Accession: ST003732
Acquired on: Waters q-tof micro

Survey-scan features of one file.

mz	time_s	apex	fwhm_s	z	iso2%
1150.015	589	3.2e3	3	-	-
1134.039	589	4.5e3	3	1	43
1151.015	589	2.8e3	3	-	-
1108.024	590	2.6e3	2	-	-
1123.998	590	2.0e3	3	-	-
301.144	590	1.8e3	2	-	-
239.150	590	1.5e3	2	-	-
1103.066	590	5.9e3	3	1	34
1109.021	591	1.5e3	4	-	-
1088.074	593	1.5e3	3	-	-
186.224	593	1.5e3	3	-	-
326.379	594	1.7e3	6	-	-
1092.031	594	1.6e3	1	-	-
1087.074	594	2.0e3	3	-	-
919.902	594	1.4e3	3	-	-
195.124	594	1.4e3	4	-	-
1062.053	595	2.5e3	1	1	-
918.900	595	2.2e3	3	-	-
1066.010	595	2.0e3	3	1	-
1062.074	595	1.8e3	2	-	-
1061.057	596	2.8e3	3	-	-
1183.125	596	1.7e3	3	-	-
892.884	596	6.6e3	2	1	24
1157.114	596	3.3e3	2	1	31
913.813	596	2.9e3	3	-	-
1162.081	596	1.4e3	3	-	-
1131.096	597	1.8e3	3	1	-
